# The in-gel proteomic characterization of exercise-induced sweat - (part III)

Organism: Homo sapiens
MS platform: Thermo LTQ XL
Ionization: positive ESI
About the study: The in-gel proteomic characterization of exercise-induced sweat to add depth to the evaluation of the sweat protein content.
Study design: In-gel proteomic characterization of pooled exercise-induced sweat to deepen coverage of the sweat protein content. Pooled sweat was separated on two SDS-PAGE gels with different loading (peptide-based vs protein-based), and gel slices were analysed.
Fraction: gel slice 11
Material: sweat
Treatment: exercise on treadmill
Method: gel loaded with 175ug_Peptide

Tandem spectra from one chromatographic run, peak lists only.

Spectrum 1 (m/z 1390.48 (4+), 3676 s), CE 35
strong (>30%): 951.35 1316.29 1366.94 1371.31 1372.25 1374.99 1438.37 1481.30 1626.69 1670.49 1671.30 1767.06
medium (5-30%): 1201.72 1344.05 1475.05 1517.85 1556.39 1595.05

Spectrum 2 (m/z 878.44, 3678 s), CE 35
strong (>30%): 765.44 850.71 860.55 861.49
medium (5-30%): 551.39 579.43 650.33 651.49 664.36 761.30 763.40 764.74 779.31 833.61 842.27 843.46 849.99 859.74

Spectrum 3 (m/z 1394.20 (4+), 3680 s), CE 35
strong (>30%): 1343.53 1374.44 1378.37 1379.07 1445.59 1464.87 1485.86 1545.39 1566.33 1632.52
medium (5-30%): 1120.46 1319.54 1458.92 1507.73 1528.88 1556.50 1599.34 1637.83

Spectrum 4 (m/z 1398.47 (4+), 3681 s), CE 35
strong (>30%): 852.59 967.15 1045.65 1120.53 1370.35 1378.76 1453.67 1454.57 1491.45 1534.81 1571.76 1572.68 1605.01 1605.80 1643.36 1681.12 1713.44 1830.53

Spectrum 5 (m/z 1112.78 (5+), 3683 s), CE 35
strong (>30%): 836.64 958.88 1092.61 1094.66 1096.02 1144.82 1171.96 1196.30 1202.25 1214.55 1224.67 1225.65 1253.19 1281.58 1334.99 1343.26 1344.08 1437.49

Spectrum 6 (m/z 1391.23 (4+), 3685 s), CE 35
strong (>30%): 1315.92 1316.63 1344.01 1362.82 1370.46 1372.45 1373.17 1374.65 1480.35 1481.43 1497.36 1555.56 1556.43 1561.18 1594.74 1632.81 1633.78 1888.68

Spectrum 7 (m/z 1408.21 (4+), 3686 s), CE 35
strong (>30%): 1228.07 1279.12 1336.62 1361.56 1381.79 1387.42 1388.06 1389.47 1390.08 1392.29 1507.93 1526.83 1671.70
medium (5-30%): 1329.15 1351.30 1571.55 1830.32 1857.23

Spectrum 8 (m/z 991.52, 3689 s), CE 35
strong (>30%): 878.53 963.63 972.72 973.56 974.60
medium (5-30%): 648.52 843.39 860.45 876.77 877.38 892.58 894.57 927.13 931.95 944.98 945.67 970.84 971.91

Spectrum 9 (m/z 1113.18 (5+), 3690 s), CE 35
strong (>30%): 959.25 1094.58 1176.34 1196.43 1224.75 1225.37 1253.26 1277.40 1282.30 1334.84
medium (5-30%): 964.46 1048.96 1050.22 1091.94 1143.47 1171.66 1192.53 1316.64

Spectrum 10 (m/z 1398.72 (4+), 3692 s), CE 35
strong (>30%): 1343.98 1373.54 1377.56 1379.61 1380.46 1381.45 1453.13 1453.77 1532.88 1572.02 1605.13
medium (5-30%): 852.67 967.11 1224.57 1261.67 1369.19 1533.85 1687.32

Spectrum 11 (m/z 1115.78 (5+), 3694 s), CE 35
strong (>30%): 1099.59 1103.31 1229.23
medium (5-30%): 959.21 964.22 1056.32 1084.46 1096.29 1097.55 1100.22 1159.59 1175.18 1200.41 1209.66 1256.58 1334.47 1343.68 1446.07

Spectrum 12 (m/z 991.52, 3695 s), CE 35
strong (>30%): 878.58 963.54 972.65 973.59 974.55
medium (5-30%): 833.09 854.66 860.32 876.69 877.92 881.68 931.84 944.47 945.19 946.40 947.36 952.77 962.52
